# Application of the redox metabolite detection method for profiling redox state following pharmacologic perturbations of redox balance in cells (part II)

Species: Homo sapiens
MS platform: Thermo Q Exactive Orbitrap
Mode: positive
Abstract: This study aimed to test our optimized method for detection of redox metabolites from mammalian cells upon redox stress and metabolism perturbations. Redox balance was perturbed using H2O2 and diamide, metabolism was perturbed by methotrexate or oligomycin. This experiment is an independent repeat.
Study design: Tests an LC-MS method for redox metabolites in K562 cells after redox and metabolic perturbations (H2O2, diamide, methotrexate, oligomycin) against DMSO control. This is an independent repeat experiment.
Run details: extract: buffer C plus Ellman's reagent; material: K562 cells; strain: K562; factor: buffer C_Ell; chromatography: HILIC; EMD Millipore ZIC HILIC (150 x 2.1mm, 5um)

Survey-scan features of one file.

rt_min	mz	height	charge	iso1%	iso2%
1.68	207.174	1.3e6	-	-	-
1.68	598.776	1.2e6	-	-	-
1.68	91.391	1.2e6	-	-	-
1.68	684.201	1.2e6	-	-	-
1.72	836.584	9.2e7	1	50	16
1.72	806.569	7.1e6	1	51	-
1.72	704.521	6.0e6	1	46	-
1.72	436.341	4.9e6	1	28	-
1.72	812.612	3.9e6	1	51	-
1.72	92.954	2.8e6	-	-	-
1.72	848.622	2.6e6	1	43	-
1.72	756.551	2.6e6	1	39	-
1.72	92.952	2.5e6	-	-	-
1.72	464.373	2.1e6	-	-	-
1.72	851.604	2.0e6	-	-	-
1.72	93.065	1.3e6	-	-	-
1.75	760.582	2.2e8	1	46	13
1.75	786.598	8.1e7	1	49	-
1.75	732.552	7.4e7	1	47	25
1.75	758.567	4.2e7	-	-	-
1.75	864.616	2.1e7	1	56	16
1.75	850.564	2.0e7	1	54	24
1.75	746.603	1.6e7	1	45	10
1.75	784.582	1.2e7	1	44	-
1.75	393.285	1.2e7	1	24	-
1.75	782.566	8.6e6	1	56	-
1.75	718.572	8.4e6	1	46	-
1.75	744.588	7.7e6	1	51	-
1.75	84.508	6.3e6	-	-	-
1.75	834.600	5.8e6	1	54	-
1.75	730.537	4.6e6	1	44	-
1.75	376.258	3.9e6	1	26	-
1.75	772.582	3.8e6	1	49	-
1.75	772.618	3.3e6	1	58	-
1.75	780.552	2.8e6	1	41	-
1.75	84.619	2.7e6	-	-	-
1.75	81.394	2.4e6	-	-	-
1.75	87.398	2.0e6	-	-	-
1.75	81.393	1.9e6	-	-	-
1.75	795.605	1.7e6	-	-	-
1.75	690.541	1.6e6	1	39	-
1.75	824.580	1.6e6	-	-	-
1.75	833.587	1.5e6	-	-	-
1.75	533.419	1.4e6	-	-	-
1.75	716.520	1.3e6	1	49	-
1.75	84.285	1.2e6	-	-	-
1.75	776.575	1.2e6	-	-	-
1.79	706.536	2.6e7	1	37	10
1.79	703.573	1.8e7	1	46	9
1.79	449.347	1.2e7	1	24	-
1.79	746.567	1.0e7	1	45	16
1.79	84.509	7.4e6	-	-	-
1.79	814.630	6.5e6	1	45	-
1.79	421.316	6.2e6	1	22	-
1.79	701.557	4.5e6	1	30	-
1.79	678.504	4.3e6	1	33	-
1.79	718.536	4.2e6	-	-	-
1.79	774.597	4.1e6	1	51	-
1.79	744.551	4.1e6	1	47	-
1.79	866.559	3.9e6	1	50	27
1.79	720.587	3.7e6	1	44	-
1.79	84.620	3.2e6	-	-	-
1.79	692.556	2.9e6	1	42	-
1.79	716.557	2.8e6	-	-	-
1.79	87.399	2.5e6	-	-	-
1.79	770.602	2.4e6	1	41	-
1.79	792.589	2.0e6	1	51	-
1.79	766.535	2.0e6	-	-	-
1.79	878.595	1.9e6	1	45	-
1.79	724.526	1.8e6	-	-	-
1.79	813.681	1.4e6	-	-	-
1.79	184.073	1.4e6	-	-	-
1.79	768.552	1.4e6	1	64	-
1.79	675.541	1.3e6	-	-	-
1.79	760.638	1.2e6	-	-	-
1.79	811.665	1.2e6	1	44	-
1.79	742.573	1.2e6	-	-	-
1.82	442.036	1.3e7	1	21	7
1.82	428.021	4.1e6	-	-	-
1.82	304.175	2.6e6	-	-	-
1.82	332.206	1.4e6	-	-	-
1.82	470.067	1.4e6	-	-	-
1.82	474.008	1.2e6	-	-	-
1.89	524.370	4.5e6	1	31	-
1.89	522.355	3.5e6	1	32	-
1.89	288.289	1.3e6	-	-	-
1.93	496.339	7.8e6	1	24	-
1.93	75.100	1.6e6	-	-	-
1.96	113.060	2.6e6	-	-	-
1.96	251.185	1.4e6	-	-	-
1.96	149.059	1.2e6	-	-	-
2.00	380.163	3.3e8	1	21	4
2.00	335.105	3.3e8	1	18	4
2.00	160.042	2.0e8	1	6	4
2.00	176.070	8.0e7	1	11	-
2.00	408.194	1.8e7	1	20	4
2.00	114.037	1.2e7	-	-	-
2.00	352.132	9.7e6	1	14	-
2.00	691.185	6.3e6	1	31	-
2.00	91.054	2.8e6	-	-	-
2.00	189.069	1.8e6	-	-	-
2.00	161.042	1.5e6	-	-	-
2.03	357.087	9.6e6	1	16	4
2.03	307.110	3.2e6	1	16	-
2.03	373.061	3.1e6	1	19	-
2.03	197.117	1.9e6	-	-	-
2.07	343.294	1.6e6	1	19	-
2.10	309.126	1.7e7	1	17	4
2.10	388.253	1.6e6	-	-	-
2.14	74.096	2.9e7	-	-	-
2.14	344.227	2.2e6	-	-	-
2.21	124.087	5.7e6	-	-	-
2.21	300.201	2.0e6	-	-	-
2.21	283.174	1.2e6	-	-	-
2.25	573.237	8.8e6	1	33	-
2.25	528.179	7.5e6	1	27	-
2.25	239.148	4.9e6	1	12	-
2.25	352.132	2.4e6	-	-	-
2.25	353.116	2.2e6	-	-	-
2.25	284.206	1.5e6	-	-	-
2.25	180.102	1.2e6	-	-	-
2.28	74.096	3.2e7	-	-	-
2.36	74.096	2.7e7	-	-	-
2.36	195.122	1.1e7	1	9	-
2.36	240.180	1.8e6	1	8	-
2.43	139.123	3.9e6	1	7	-
2.46	160.075	1.5e6	1	12	-
2.57	74.096	2.3e7	-	-	-
2.64	74.096	2.3e7	-	-	-
2.68	151.096	9.2e6	1	6	-
2.68	194.081	4.4e6	1	12	-
2.68	168.123	2.2e6	-	-	-
2.68	239.138	1.7e6	1	14	-
2.68	355.063	1.3e6	1	23	-
2.75	298.096	3.5e7	1	11	4
2.75	130.086	1.3e6	1	8	-
2.79	136.061	1.2e6	-	-	-
2.82	79.021	2.9e6	-	-	-
2.86	130.159	2.0e6	-	-	-
2.93	79.021	4.9e8	-	-	-
2.93	74.096	2.5e7	-	-	-
2.97	79.040	2.0e6	-	-	-
2.97	284.196	1.3e6	-	-	-
3.00	79.021	9.7e8	1	0	5
3.00	157.035	3.0e7	1	4	10
3.00	80.024	2.2e7	1	12	5
3.00	80.020	8.4e6	-	-	-
3.00	339.263	1.3e6	-	-	-
3.04	123.055	3.2e7	1	6	-
3.04	79.025	1.6e6	-	-	-
3.08	246.169	4.3e7	1	13	1
3.08	167.093	3.7e6	1	8	-
3.11	79.021	3.5e8	-	-	-
3.15	97.076	1.5e7	1	5	2
3.15	144.982	1.5e6	-	-	-
3.15	118.086	1.5e6	-	-	-
3.18	355.063	2.6e7	1	21	4
3.29	79.021	5.3e7	-	-	-
3.29	477.949	5.5e6	1	17	15
3.29	505.981	1.5e6	1	19	16
3.33	74.096	2.1e7	-	-	-
3.47	185.092	2.5e6	1	9	-
3.51	79.021	2.9e7	-	-	-
3.51	353.116	1.5e7	1	17	4
3.51	124.087	4.1e6	1	7	-
3.54	170.081	8.0e7	-	-	-
3.54	74.096	1.7e7	-	-	-
3.54	152.070	7.8e6	-	-	-
3.54	377.145	1.8e6	1	19	-
3.58	232.154	3.4e7	1	11	1
3.58	127.086	1.4e6	-	-	-
3.61	74.096	1.8e7	-	-	-
3.61	171.084	7.2e6	1	2	-
3.65	309.126	1.5e6	1	18	-
3.68	474.008	5.3e7	1	18	11
3.72	878.875	5.7e6	1	36	31
3.72	168.065	4.5e6	-	-	-
3.72	124.087	4.0e6	-	-	-
3.72	873.920	2.5e6	1	39	36
3.72	410.940	1.9e6	1	22	-
3.75	150.055	1.7e6	1	11	-
3.75	477.007	1.2e6	-	-	-
3.79	445.977	1.9e8	1	18	12
3.79	450.932	1.8e7	1	16	12
3.79	466.907	3.2e6	1	18	21
3.83	846.903	2.4e6	1	37	27
3.90	336.109	1.1e7	1	10	5
3.97	335.105	6.4e7	-	-	-
3.97	74.096	1.0e7	-	-	-
3.97	337.101	3.1e6	-	-	-
4.11	79.021	4.5e6	-	-	-
4.25	136.062	4.6e6	-	-	-
4.25	414.027	2.8e6	-	-	-
4.29	442.036	1.3e7	1	20	8
4.29	74.096	8.6e6	-	-	-
4.43	218.138	8.4e6	1	11	-
4.43	414.042	2.4e6	-	-	-
4.50	117.085	5.8e6	-	-	-
4.57	114.066	3.4e7	1	4	-
4.60	414.005	7.8e8	1	17	8
4.60	809.976	1.3e7	1	34	22
4.60	378.968	7.0e6	-	-	-
4.60	396.979	1.4e6	-	-	-
4.60	417.996	1.2e6	-	-	-
4.67	220.117	1.2e8	1	9	1
4.71	245.095	7.7e6	1	12	6
4.71	202.107	2.6e6	-	-	-
4.71	511.138	1.2e6	-	-	-
4.74	353.116	1.6e8	1	18	4
4.74	198.087	2.3e7	1	10	-
4.74	309.126	1.8e7	1	13	4
4.74	103.054	4.6e6	1	10	-
4.74	160.042	3.2e6	-	-	-
4.78	166.086	2.6e8	1	10	-
4.78	120.081	1.7e8	1	0	-
4.78	562.057	5.2e6	1	28	10
4.78	172.106	4.6e6	-	-	-
4.78	687.213	4.5e6	1	38	16
4.78	149.060	3.0e6	1	11	-
4.78	126.101	2.4e6	-	-	-
4.78	398.976	2.0e6	1	11	-
4.82	176.113	1.3e7	-	-	-
4.82	129.104	5.8e6	-	-	-
4.82	171.076	3.3e6	1	9	4
4.82	166.079	1.9e6	-	-	-
4.82	79.021	1.8e6	-	-	-
4.82	166.094	1.7e6	-	-	-
4.82	131.049	1.6e6	-	-	-
4.85	166.081	1.6e6	-	-	-
4.89	121.084	1.5e7	-	-	-
4.89	146.081	1.6e6	-	-	-
4.96	118.086	1.6e6	-	-	-
4.99	294.154	2.1e6	1	12	-
5.03	418.961	2.3e7	1	15	8
5.03	814.932	8.4e6	1	35	25
5.03	239.139	1.2e6	1	14	-
5.10	434.935	2.5e6	-	-	-
5.17	86.096	2.8e6	-	-	-
5.17	112.050	2.7e6	1	6	-
5.21	141.066	3.1e6	-	-	-
5.24	142.062	1.5e6	-	-	-
5.28	528.074	2.6e6	1	21	8
5.31	86.096	5.8e7	-	-	-
5.31	209.092	5.8e6	1	11	-
5.31	192.065	1.9e6	1	9	-
5.31	836.913	1.8e6	1	36	23
5.31	761.586	1.3e6	1	31	-
5.38	132.102	2.0e8	1	7	-
5.38	139.119	4.1e6	-	-	-
5.38	171.113	3.5e6	1	17	-
5.38	87.100	3.2e6	1	3	-
5.38	203.102	1.4e6	-	-	-
5.49	86.096	3.6e7	-	-	-
5.60	204.123	1.3e8	1	10	1
5.60	74.096	8.2e6	-	-	-
5.60	162.076	5.2e6	-	-	-
5.67	130.159	1.8e6	-	-	-
5.70	86.096	3.7e7	-	-	-
5.74	130.086	1.6e6	1	7	-
5.78	132.102	1.7e8	1	7	-
5.78	139.119	3.0e6	-	-	-
5.78	127.061	1.6e6	-	-	-
5.81	86.096	6.2e7	1	5	-
5.85	235.165	5.2e6	1	11	-
5.88	118.086	2.3e8	1	0	-
5.88	150.058	4.8e6	-	-	-
5.92	119.089	1.3e7	1	2	-
5.92	133.031	2.1e6	-	-	-
5.96	130.159	2.4e6	-	-	-
5.96	104.053	1.4e6	-	-	-
5.96	248.149	1.4e6	1	15	-
5.99	133.032	7.8e6	-	-	-
6.10	155.054	1.4e7	1	3	-
6.10	133.072	3.6e6	1	3	-
6.14	150.058	6.3e7	1	6	5
6.14	188.070	3.4e7	1	11	-
6.14	205.097	3.3e7	1	12	1
6.14	133.032	1.2e7	1	5	5
6.14	104.053	3.3e6	1	4	4
6.14	130.050	2.9e6	-	-	-
6.14	156.072	2.8e6	-	-	-
6.14	216.134	1.7e6	-	-	-
6.14	409.186	1.4e6	1	21	-
6.14	199.107	1.4e6	-	-	-
6.17	227.079	4.3e6	1	13	-
6.21	687.214	1.6e6	1	42	15
6.28	282.119	1.1e7	1	12	1
6.32	335.105	8.0e6	1	17	4
6.32	219.097	6.8e6	1	9	-
6.35	241.079	5.6e6	1	9	-
6.39	130.050	7.7e7	1	5	-
6.39	259.092	5.6e6	-	-	-
6.39	653.103	5.2e6	1	32	14
6.39	133.032	4.8e6	-	-	-
6.39	141.066	4.8e6	1	6	-
6.39	84.044	3.7e6	-	-	-
6.39	280.138	1.8e6	1	14	-
6.39	123.055	1.8e6	-	-	-
6.42	367.005	8.1e6	1	14	8
6.42	388.987	7.0e6	1	14	7
6.42	189.087	1.5e6	-	-	-
6.42	348.994	1.4e6	1	18	8
6.42	211.069	1.3e6	-	-	-
6.46	204.134	3.6e6	1	8	-
6.53	74.096	6.1e6	-	-	-
6.53	148.060	1.5e6	-	-	-
6.57	139.050	5.2e6	1	6	-
6.57	205.118	2.5e6	1	8	2
6.60	228.097	2.3e6	1	9	-
6.60	205.082	1.3e6	1	7	-
6.68	227.086	6.3e6	1	4	-
6.68	148.097	2.3e6	1	6	-
6.68	191.102	1.2e6	1	8	-
6.71	104.071	2.3e6	1	4	-
6.71	157.061	2.2e6	1	6	-
6.79	170.092	7.1e6	-	-	-
6.82	72.081	4.9e6	-	-	-
6.86	182.048	1.4e6	1	6	4
6.90	257.074	2.6e6	1	10	-
6.93	118.086	6.7e7	1	0	-
6.93	170.092	9.4e6	-	-	-
6.93	119.089	4.1e6	1	2	-
6.93	194.048	2.6e6	1	6	5
6.93	124.100	2.0e6	-	-	-
6.97	244.094	1.3e6	-	-	-
7.00	72.081	5.8e6	-	-	-
7.04	299.118	1.4e6	1	8	-
7.08	156.102	1.9e6	1	7	-
7.18	116.071	7.6e8	1	6	1
7.18	122.084	8.8e6	-	-	-
7.18	74.096	5.6e6	-	-	-
7.18	203.139	2.2e6	1	8	-
7.22	70.065	1.5e7	1	7	-
7.22	138.052	5.4e6	1	7	-
7.22	116.075	5.2e6	-	-	-
7.22	117.067	2.8e6	-	-	-
7.22	160.034	1.9e6	-	-	-
7.22	368.166	1.9e6	1	23	-
7.22	116.077	1.8e6	-	-	-
7.22	384.144	1.6e6	-	-	-
7.22	231.133	1.4e6	1	13	-
7.26	116.103	1.7e6	-	-	-
7.26	327.158	1.2e6	-	-	-
7.29	116.066	4.9e6	-	-	-
7.29	241.154	2.6e6	1	14	-
7.33	116.075	3.9e6	-	-	-
7.40	170.092	4.5e7	1	8	1
7.40	343.233	1.4e6	1	25	-
7.44	182.081	8.2e7	1	10	1
7.44	165.054	2.2e7	1	9	-
7.44	136.076	1.7e7	1	11	-
7.44	123.044	6.8e6	1	7	-
7.44	204.063	4.8e6	1	10	-
7.44	147.044	3.8e6	1	10	-
7.44	119.049	3.7e6	1	7	-
7.44	192.108	3.2e6	-	-	-
7.44	206.102	2.1e6	1	11	-
7.44	250.050	2.0e6	1	8	9
7.47	74.096	6.0e6	-	-	-
7.47	234.077	4.3e6	-	-	-
7.47	130.159	1.7e6	-	-	-
7.51	229.154	2.1e6	1	10	-
7.54	146.081	1.7e6	1	6	-
7.69	162.112	1.1e8	1	8	1
7.69	160.133	7.1e6	1	8	1
7.76	146.117	2.0e7	1	7	-
7.76	144.102	1.6e6	1	9	8
7.80	170.092	8.7e6	-	-	-
7.83	810.132	1.4e6	1	32	11
7.87	175.108	1.0e7	1	8	1
7.87	197.090	4.0e6	1	5	4
7.87	385.128	1.3e6	1	15	-
7.91	203.052	1.7e7	1	7	1
7.91	198.089	2.6e6	1	6	-
7.91	180.086	1.2e6	-	-	-
7.98	146.165	3.5e6	-	-	-
7.98	173.092	2.4e6	1	8	-
7.98	104.071	1.9e6	1	4	-
8.01	166.053	6.9e6	1	5	4
8.01	188.035	2.7e6	1	5	3
8.12	118.086	3.4e6	-	-	-
8.16	247.078	1.5e6	1	9	-
8.20	168.077	1.3e6	1	7	-
8.20	344.090	1.2e6	1	13	-
8.23	205.068	1.6e7	1	7	1
8.23	247.057	1.2e6	1	6	-
8.30	300.994	3.9e6	1	10	8
8.34	319.005	7.6e7	1	11	8
8.34	340.986	1.3e7	1	10	9
8.34	637.002	7.5e6	1	25	19
8.38	170.092	7.0e6	-	-	-
8.38	356.960	1.7e6	-	-	-
8.38	658.984	1.5e6	-	-	-
8.38	323.012	1.2e6	-	-	-
8.41	247.140	1.0e7	1	10	-
8.41	229.118	6.0e6	1	11	-
8.41	174.039	1.9e6	-	-	-
8.41	148.097	1.4e6	-	-	-
8.41	680.966	1.3e6	1	25	17
8.45	237.108	1.4e6	-	-	-
